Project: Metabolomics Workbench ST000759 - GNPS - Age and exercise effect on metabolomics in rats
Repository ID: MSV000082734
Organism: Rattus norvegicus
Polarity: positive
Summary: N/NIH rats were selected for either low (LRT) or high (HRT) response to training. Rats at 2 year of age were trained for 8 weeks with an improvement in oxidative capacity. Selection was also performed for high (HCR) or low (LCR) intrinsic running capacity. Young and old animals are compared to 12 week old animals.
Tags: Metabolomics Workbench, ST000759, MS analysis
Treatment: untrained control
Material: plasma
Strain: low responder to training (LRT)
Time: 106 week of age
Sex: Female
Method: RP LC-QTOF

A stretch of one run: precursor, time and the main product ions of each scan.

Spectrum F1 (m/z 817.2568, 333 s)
mass,Relative
179.1067,333
184.0727,167
219.1731,1000
220.1722,145
318.1730,79
470.2211,164
526.2933,72
582.3380,76
632.3559,166
688.3860,334
730.5280,984
744.4630,155
800.5224,651
817.2524,884

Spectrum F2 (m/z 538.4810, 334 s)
mass,Relative
88.1123,375
100.1101,26
167.0376,20
177.0909,49
184.0720,24
387.3290,31
409.3401,42
413.2708,199
451.3769,254
503.4976,39
518.2951,48
521.4247,36
521.5327,24
538.4849,1000

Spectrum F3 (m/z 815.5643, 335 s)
mass,Relative
184.0749,44
219.1745,132
233.1894,50
632.4722,13
752.5107,19
755.4795,10
756.4608,29
757.5504,80
757.5785,22
798.5408,43
802.5348,11
804.5302,15
806.5127,41
815.5582,1000

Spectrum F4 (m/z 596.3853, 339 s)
mass,Relative
88.1109,46
268.9990,11
327.0859,31
383.1336,107
439.2014,294
491.4077,53
495.2638,281
551.3323,503
561.4641,32
596.3824,1000

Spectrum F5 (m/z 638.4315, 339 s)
mass,Relative
88.1128,243
271.2110,9
279.1116,16
335.1736,28
453.1211,19
509.1823,81
565.2491,55
621.3088,420
638.4327,1000

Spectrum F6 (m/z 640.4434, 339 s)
mass,Relative
88.1120,154
89.1152,39
250.1734,16
481.4279,13
510.1781,26
567.2530,79
623.3144,221
640.4385,1000

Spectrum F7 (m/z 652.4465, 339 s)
mass,Relative
59.0586,22
83.0898,14
102.1298,307
131.0857,12
133.0597,15
147.1180,16
262.1161,13
337.2815,14
341.3074,19
383.1404,15
617.4989,48
617.5181,67
635.3670,91
652.4495,1000

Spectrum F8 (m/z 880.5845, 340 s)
mass,Relative
184.0724,41
490.3867,40
603.5331,1000
781.5524,32
792.5627,22
793.5505,142
822.4747,26
863.5707,126
880.5822,672

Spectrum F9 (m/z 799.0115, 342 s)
mass,Relative
113.1356,25
149.0172,28
149.0284,193
167.0348,119
184.0760,266
391.2830,1000
392.2828,46
634.7484,116
740.5613,125

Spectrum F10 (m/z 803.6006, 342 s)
mass,Relative
203.1419,24
219.1739,1000
220.1774,851
221.1803,251
413.2646,46
620.4722,68
730.4667,57
744.4618,92
786.5300,383
800.9898,22

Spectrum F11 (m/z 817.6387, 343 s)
mass,Relative
179.1073,64
184.0729,161
217.1580,45
219.1748,352
364.1817,58
576.2614,67
632.3307,68
688.3975,112
730.5321,1000
744.4465,93
744.4722,75
758.5547,42
759.5606,173
800.5262,43

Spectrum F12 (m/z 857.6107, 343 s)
mass,Relative
74.0971,41
184.0713,242
185.0751,57
186.0743,33
603.2669,22
756.5483,1000
758.5621,44

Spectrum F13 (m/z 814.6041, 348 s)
mass,Relative
184.0724,137
631.4661,40
755.4625,46
756.5524,1000
814.6013,231

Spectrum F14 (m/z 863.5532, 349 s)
mass,Relative
184.0728,83
521.5106,38
525.3161,21
603.5333,1000
778.5443,31
780.5563,486
803.5416,83
805.5582,263
805.6101,33
845.6099,47
863.5511,907

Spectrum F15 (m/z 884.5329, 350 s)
mass,Relative
184.0730,18
262.0499,19
605.5328,23
619.4674,123
721.4245,25
743.4584,139
781.5551,20
783.5609,78
802.5333,704
808.5961,28
823.5302,24
824.5225,114
826.5830,33
884.5374,1000

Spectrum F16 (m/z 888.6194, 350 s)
mass,Relative
184.0722,97
627.5278,22
628.5365,176
803.5417,28
830.5664,1000
888.6130,448

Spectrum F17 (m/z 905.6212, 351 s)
mass,Relative
341.3041,30
342.3091,25
627.5331,171
628.5366,1000
806.5710,59
888.5604,202

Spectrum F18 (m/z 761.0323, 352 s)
mass,Relative
124.9969,10
184.0727,124
185.0739,21
186.0728,9
478.3296,55
502.4884,28
524.3054,69
524.3229,42
632.9189,39
682.4432,25
703.5581,50
731.5023,63
731.5347,8
761.0349,1000

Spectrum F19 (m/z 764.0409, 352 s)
mass,Relative
184.0739,157
185.0776,51
542.4821,151
597.4909,21
619.4642,174
622.5225,43
666.4863,248
667.4843,22
703.5693,113
705.5713,96
705.5970,23
725.5586,1000
743.4542,167
764.0496,381

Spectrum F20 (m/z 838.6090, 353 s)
mass,Relative
184.0728,110
780.5510,1000
838.6034,251

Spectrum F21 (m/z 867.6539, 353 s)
mass,Relative
184.0724,108
768.5496,20
780.5503,1000
808.5712,40
809.5767,250

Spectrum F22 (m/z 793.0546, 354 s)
mass,Relative
184.0732,1000
619.4677,150
620.4656,109
621.4835,110
746.4808,180
757.5574,189
778.5395,277
779.5299,250
780.5513,555
781.5570,591
782.5674,758
783.5709,574
784.5707,125
793.0505,611

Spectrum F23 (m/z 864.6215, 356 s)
mass,Relative
184.0728,108
806.5679,1000
864.6108,346

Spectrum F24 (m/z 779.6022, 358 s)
mass,Relative
146.9822,74
184.0727,193
574.4893,130
595.4708,132
596.4708,789
719.4606,95
720.4644,1000

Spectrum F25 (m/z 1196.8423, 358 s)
mass,Relative
621.4853,88
745.4709,133
746.4702,119
766.5379,95
778.5338,114
782.5644,642
783.5703,822
803.5540,87
804.5511,1000
805.5499,728
806.5609,496
807.5695,85
828.5471,369
829.5561,190

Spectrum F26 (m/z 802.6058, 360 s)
mass,Relative
146.9819,34
184.0737,124
219.1747,163
220.1781,66
597.4881,78
619.4708,893
743.4622,1000
744.5547,484
785.5297,35

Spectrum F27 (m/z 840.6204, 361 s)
mass,Relative
184.0735,235
657.4824,34
781.4727,35
782.5685,1000

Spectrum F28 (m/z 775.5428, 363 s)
mass,Relative
184.0728,133
478.3235,33
502.3117,15
550.3207,24
647.4023,30
661.4189,17
716.4543,18
717.5902,521
717.6395,25
733.5466,23
744.5550,37
746.4703,18
767.5292,23
775.5510,1000

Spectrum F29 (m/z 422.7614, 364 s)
mass,Relative
163.0156,21
295.1875,34
367.1931,1000
419.2585,72
422.7624,311

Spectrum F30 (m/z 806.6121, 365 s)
mass,Relative
86.0978,46
124.9998,106
184.0723,1000
184.8567,49
184.9611,52
185.0659,26
185.1673,46
478.3277,25
496.3392,68
550.3280,35
623.5001,28
803.9959,220

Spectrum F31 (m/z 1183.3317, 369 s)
mass,Relative
184.0727,57
717.5906,305
718.5936,352
719.5917,108
732.5428,94
739.5660,72
754.5404,84
804.5484,177
806.5429,123
806.5798,187
807.5756,174
828.5518,525
829.5453,76
1183.3296,1000

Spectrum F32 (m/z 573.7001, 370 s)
mass,Relative
125.1068,25
162.9487,10
207.1849,28
273.2680,17
283.2783,32
369.2699,24
378.2738,31
517.2944,9
517.3339,12
537.4907,12
537.5123,16
555.5139,104
556.5095,7
573.7020,1000

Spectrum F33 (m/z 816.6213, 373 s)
mass,Relative
184.0728,146
758.5661,1000
782.5640,30
783.5670,23
816.6121,286

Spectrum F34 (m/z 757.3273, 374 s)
mass,Relative
184.0723,1000
185.0759,113
458.2331,40
575.4974,37
579.5422,75
755.1575,43
755.5327,57

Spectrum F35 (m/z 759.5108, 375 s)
mass,Relative
86.0978,42
125.0000,97
184.0724,1000
184.8560,23
184.9609,48
185.0747,373
496.3374,31
497.3412,41
576.5064,24
757.1502,159

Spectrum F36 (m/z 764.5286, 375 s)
mass,Relative
579.5335,838
623.5019,480
764.5359,1000

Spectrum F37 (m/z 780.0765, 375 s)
mass,Relative
184.0724,438
185.0749,58
575.4963,33
597.4819,132
721.4755,180
758.5656,750
759.5687,1000
760.5756,481

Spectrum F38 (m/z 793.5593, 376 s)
mass,Relative
184.0726,1000
185.0754,117
621.4881,93
624.5045,101
652.5327,65
745.4881,57
758.5614,195
759.5648,244
760.5709,251
761.5692,73
780.5507,124
781.5527,61
782.5654,571
783.5712,64

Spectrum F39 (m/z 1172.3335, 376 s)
mass,Relative
184.0742,63
621.4864,37
721.4791,43
745.4981,47
758.5439,60
758.5697,278
770.5675,34
780.5478,586
781.5489,292
782.5670,440
804.5515,720
805.5563,116
806.5729,51
1172.3359,1000

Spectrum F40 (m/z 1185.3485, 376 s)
mass,Relative
184.0718,69
745.4863,75
758.5617,289
780.5521,622
781.5529,139
782.5639,259
783.5813,77
804.5509,335
805.5434,141
808.5710,112
830.5594,461
831.5629,112
832.5771,67
1185.3372,1000

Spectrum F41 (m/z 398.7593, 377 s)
mass,Relative
125.0009,27
163.0156,35
221.0810,23
295.1877,72
319.1937,1000
398.7629,245

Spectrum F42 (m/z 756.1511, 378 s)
mass,Relative
184.0735,1000
185.0779,44
502.3294,30
754.5359,49

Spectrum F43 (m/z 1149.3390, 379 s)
mass,Relative
184.0737,111
597.4880,21
721.5063,26
722.4684,30
758.5656,1000
759.5700,333
760.5825,46
780.5496,448
781.5518,471
782.5668,400
1021.2063,24
1149.3391,732

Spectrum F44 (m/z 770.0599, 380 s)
mass,Relative
146.9805,21
184.0730,265
185.0770,20
502.3268,38
575.5013,29
576.5010,22
580.5328,135
597.4835,120
598.4886,76
721.4742,121
722.4773,101
758.5670,1000
759.5670,939
770.0579,316

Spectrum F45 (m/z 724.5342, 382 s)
mass,Relative
171.0804,25
219.1719,13
220.1803,16
335.2580,16
335.2668,24
337.2711,78
388.2538,29
583.5087,566
599.4884,13
630.3840,18
668.3459,12
668.3786,15
724.5249,1000

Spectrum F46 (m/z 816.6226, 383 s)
mass,Relative
184.0736,127
758.5685,1000
816.6168,271

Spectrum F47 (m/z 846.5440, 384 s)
mass,Relative
184.0730,115
758.5692,118
759.5690,858
787.4654,112
788.5974,28
846.5443,1000

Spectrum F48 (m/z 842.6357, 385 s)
mass,Relative
184.0732,107
659.4990,29
783.4933,34
784.5823,1000
842.6283,298

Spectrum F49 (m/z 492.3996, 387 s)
mass,Relative
60.0831,21
100.1130,56
101.1145,49
102.1288,1000
149.0243,49
251.0470,90
307.1068,112
363.1680,267
391.2911,39
419.2364,168
475.2986,333
492.4015,565

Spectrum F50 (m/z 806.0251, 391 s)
mass,Relative
184.0726,671
622.4928,69
623.4958,100
746.4738,78
747.4864,133
747.5759,64
771.4885,62
780.5493,257
781.5544,232
784.5859,1000
785.5844,917
786.5897,506
796.5823,104
797.5870,63

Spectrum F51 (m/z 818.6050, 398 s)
mass,Relative
184.0730,145
635.4988,36
759.4885,42
760.5826,201
818.5978,1000

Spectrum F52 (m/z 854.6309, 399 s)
mass,Relative
184.0726,100
796.5827,1000
854.6309,273

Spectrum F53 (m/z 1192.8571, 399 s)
mass,Relative
756.5580,75
757.5509,41
760.5800,67
768.5898,62
769.6001,54
782.5678,140
783.5834,62
790.5747,52
794.5599,61
794.5933,37
830.5572,37
856.5779,84
857.5729,58
1192.8519,1000

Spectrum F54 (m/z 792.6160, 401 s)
mass,Relative
184.0729,1000
651.5334,132
733.5014,39
734.5678,672

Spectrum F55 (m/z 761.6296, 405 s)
mass,Relative
86.0981,32
125.0001,87
184.0725,1000
185.0753,449
496.3376,24
497.3447,30
759.1567,133

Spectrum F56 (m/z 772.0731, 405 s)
mass,Relative
146.9843,38
184.0729,853
185.0767,60
504.3331,79
577.5295,65
599.4998,143
723.4940,129
724.5048,131
760.5831,1000
761.5885,952
770.1193,54
772.0781,179

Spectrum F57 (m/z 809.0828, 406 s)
mass,Relative
184.0726,1000
599.4964,82
625.5151,99
673.5187,92
674.5148,154
723.5013,104
749.5115,65
760.5842,662
761.5870,532
782.5628,662
783.5678,605
797.5086,92
798.5096,125
809.0846,396

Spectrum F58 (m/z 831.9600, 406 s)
mass,Relative
184.0731,372
185.0765,52
648.4949,29
744.5880,52
773.5081,28
810.5990,741
811.6053,1000
812.6036,415

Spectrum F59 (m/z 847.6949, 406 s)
mass,Relative
184.0723,121
760.5838,1000
788.5919,23
834.5994,67
847.6970,40

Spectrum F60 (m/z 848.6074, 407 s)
mass,Relative
184.0724,201
665.4880,50
760.5801,119
761.5862,1000
789.4454,21
789.4794,231
